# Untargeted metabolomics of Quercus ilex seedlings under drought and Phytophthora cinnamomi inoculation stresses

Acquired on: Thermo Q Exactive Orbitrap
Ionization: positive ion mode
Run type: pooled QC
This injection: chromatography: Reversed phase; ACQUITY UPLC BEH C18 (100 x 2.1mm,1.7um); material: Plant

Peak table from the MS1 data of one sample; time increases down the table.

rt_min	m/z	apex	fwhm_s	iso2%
6.12	581.2346	6.1e6	3	8
6.12	416.2633	1.5e6	2	-
6.12	151.1114	2.5e6	4	-
6.12	395.2036	2.4e6	3	-
6.12	789.1858	1.6e6	3	-
6.13	191.1426	6.3e6	3	-
6.13	385.1460	4.6e6	3	17
6.13	255.0897	1.9e6	5	-
6.13	575.2671	1.5e6	5	-
6.14	169.1218	6.9e6	3	-
6.14	271.0622	1.5e6	4	-
6.14	237.1480	1.4e6	3	-
6.14	137.0958	2.6e6	5	-
6.15	302.0805	2.0e6	3	-
6.15	529.3886	2.0e6	3	-
6.15	459.2194	1.5e6	7	-
6.15	373.1824	1.3e6	5	-
6.15	105.0696	1.3e7	3	-
6.15	407.1731	8.4e6	2	-
6.15	423.1454	6.5e6	2	12
6.15	591.2827	3.5e6	2	-
6.15	223.0725	3.3e6	3	-
6.15	469.1846	2.5e6	3	-
6.15	208.0541	2.2e6	3	-
6.15	606.2466	2.1e6	2	-
6.15	413.2133	2.0e6	3	-
6.15	453.1785	1.9e6	3	-
6.15	239.0360	1.8e6	3	-
6.15	293.0855	1.5e6	3	-
6.15	333.2050	1.5e6	2	-
6.15	251.1610	1.5e6	3	-
6.16	229.0805	8.8e6	3	-
6.16	285.0414	7.0e6	3	-
6.16	81.0696	6.9e6	3	-
6.16	95.0852	6.1e6	3	-
6.16	422.1375	5.6e6	3	-
6.16	109.0645	4.6e6	3	-
6.16	119.0853	3.6e6	3	-
6.16	93.0696	3.1e6	5	-
6.16	199.1325	3.1e6	3	-
6.16	413.1904	3.0e6	2	-
6.16	129.0543	2.8e6	7	-
6.16	191.1249	2.7e6	3	-
6.16	107.0488	2.2e6	3	-
6.16	253.0914	2.0e6	3	-
6.16	91.0538	1.9e6	3	-
6.16	391.1955	1.7e6	2	-
6.16	367.1604	1.7e6	3	-
6.16	607.2536	1.5e6	2	-
6.16	79.0539	1.5e6	3	-
6.16	351.2156	1.5e6	2	-
6.16	301.0953	1.4e6	3	-
6.16	316.0598	1.4e6	4	-
6.16	505.2242	6.2e6	3	-
6.16	221.1530	4.0e6	3	-
6.16	230.1745	3.3e6	4	-
6.16	261.1455	2.8e6	3	-
6.16	535.1774	2.2e6	3	-
6.16	777.3074	1.8e6	3	-
6.16	270.0542	1.3e6	3	-
6.17	483.2425	2.7e6	3	-
6.17	525.1566	2.6e6	3	-
6.17	657.2501	3.9e6	4	-
6.17	485.1982	1.4e6	5	-
6.18	339.1407	7.8e6	3	-
6.18	334.1852	1.6e6	3	-
6.18	125.0958	1.3e6	7	-
6.18	209.0804	5.1e6	5	-
6.18	545.2556	2.6e6	4	-
6.18	183.1376	1.4e6	3	-
6.19	227.1272	6.8e6	3	-
6.19	447.1826	3.9e6	3	-
6.19	191.1036	2.7e6	3	-
6.19	181.0855	1.3e7	3	-
6.19	213.1117	9.0e6	3	-
6.19	225.1480	7.5e6	4	-
6.19	265.1404	6.8e6	3	-
6.19	195.1012	6.6e6	3	-
6.19	560.2690	6.5e6	3	6
6.19	311.1482	6.3e6	3	-
6.19	135.0801	5.4e6	3	-
6.19	199.0961	4.0e6	3	-
6.19	329.1587	3.7e6	3	-
6.19	260.1851	3.2e6	3	-
6.19	477.2107	2.2e6	3	-
6.19	579.2016	2.0e6	3	-
6.19	153.0907	1.9e6	4	-
6.19	507.2213	1.8e6	13	-
6.20	129.0543	2.7e6	4	-
6.20	283.0482	2.4e6	3	-
6.20	213.1844	2.0e6	3	-
6.20	397.2188	2.0e6	3	-
6.20	177.1633	1.8e6	3	-
6.20	473.1983	1.8e6	4	44
6.21	291.0982	1.6e6	3	-
6.21	220.1303	1.3e6	3	-
6.22	211.0934	3.6e6	3	-
6.22	503.2087	2.9e6	3	-
6.22	217.1430	1.6e6	3	-
6.22	325.1275	1.3e6	5	-
6.22	563.2087	6.7e6	2	-
6.22	134.9962	6.2e6	10	-
6.22	463.3244	5.7e6	3	-
6.22	441.3426	4.6e6	3	-
6.22	165.0907	4.5e6	3	-
6.22	471.2189	2.2e6	9	-
6.22	131.0489	1.9e6	5	-
6.23	247.1299	3.8e6	4	-
6.23	241.1429	2.6e6	3	-
6.23	461.1982	1.9e6	3	-
6.24	207.1376	1.0e7	3	-
6.24	155.1063	3.3e6	3	-
6.24	227.1637	3.2e6	3	-
6.24	113.0594	1.6e6	3	-
6.24	487.2140	1.1e7	3	-
6.24	109.1010	9.9e6	4	-
6.24	395.2032	9.5e6	3	-
6.24	211.1688	6.1e6	3	-
6.24	165.1271	5.9e6	3	-
6.24	404.2271	4.8e6	3	-
6.24	517.2246	3.9e6	4	-
6.24	171.1375	3.7e6	4	-
6.24	137.0958	2.8e6	3	-
6.24	193.1584	2.7e6	3	-
6.24	249.1456	2.6e6	3	-
6.24	465.2321	2.1e6	4	-
6.24	505.2035	1.8e6	3	-
6.24	189.1270	1.5e6	4	-
6.24	378.2479	1.4e6	2	-
6.25	449.1068	1.9e6	3	-
6.25	350.2167	7.7e6	3	-
6.25	378.2357	5.5e6	2	-
6.25	399.2709	4.7e6	4	-
6.25	356.2536	4.0e6	3	-
6.25	495.2424	1.8e6	3	-
6.25	575.2664	1.4e6	3	-
6.26	333.1902	5.6e6	3	-
6.26	475.2140	5.4e6	2	-
6.26	129.0543	2.8e6	2	-
6.26	223.1325	2.0e6	3	-
6.26	325.1617	1.4e6	2	-
6.26	473.3387	2.3e6	2	-
6.26	769.2662	1.7e6	2	-
6.26	216.1954	1.5e6	6	-
6.27	269.0691	5.5e6	3	-
6.27	453.2320	2.9e6	3	-
6.27	285.0414	1.7e6	3	-
6.27	271.0622	3.2e6	4	-
6.27	75.4988	2.9e6	1	-
6.27	152.1430	1.8e6	4	-
6.28	149.0958	1.2e7	3	3
6.28	139.1114	1.0e7	3	-
6.28	185.1169	4.2e6	3	-
6.28	125.0594	3.3e6	3	-
6.28	109.0645	3.2e6	5	-
6.28	105.0696	2.8e6	5	-
6.28	462.3478	1.1e7	3	-
6.28	396.8006	7.8e6	3	-
6.28	75.6104	2.2e6	3	-
6.28	199.1324	2.1e6	3	-
6.28	331.2547	1.5e6	3	-
6.29	696.5368	1.3e7	3	13
6.29	136.1199	1.3e7	5	-
6.29	362.2404	9.7e6	3	-
6.29	75.5002	7.9e6	2	-
6.29	75.4990	6.5e6	3	-
6.29	77.9413	5.1e6	4	-
6.29	382.7276	4.1e6	3	-
6.29	724.5683	3.0e6	5	-
6.29	698.4840	2.9e6	2	-
6.29	458.7693	2.7e6	2	-
6.29	75.6114	2.6e6	1	-
6.29	85.0635	2.5e6	3	-
6.29	717.4659	2.2e6	3	-
6.29	78.0541	2.0e6	4	-
6.29	78.0527	1.7e6	4	-
6.29	81.0696	1.5e6	4	-
6.29	114.0912	2.5e6	3	-
6.29	371.2230	1.5e6	3	-
6.30	366.7137	4.9e6	3	-
6.30	211.1297	2.1e6	3	-
6.30	205.0856	1.4e6	3	-
6.31	77.9426	5.6e6	4	-
6.31	271.1534	3.5e6	3	-
6.31	401.1586	9.7e6	3	-
6.31	93.0696	5.8e6	5	-
6.31	419.1692	5.5e6	3	-
6.31	306.1906	4.8e6	3	-
6.31	170.1535	4.4e6	5	-
6.31	265.1065	3.5e6	3	-
6.31	441.1508	3.4e6	3	-
6.31	95.0853	2.4e6	5	-
6.31	235.1324	2.1e6	3	-
6.31	239.1637	1.5e6	3	-
6.31	725.5712	1.4e6	5	-
6.32	255.0898	6.6e6	5	-
6.32	253.1429	6.4e6	3	-
6.32	167.1426	4.0e6	3	-
6.32	491.1174	4.2e6	3	-
6.32	129.0543	2.9e6	4	-
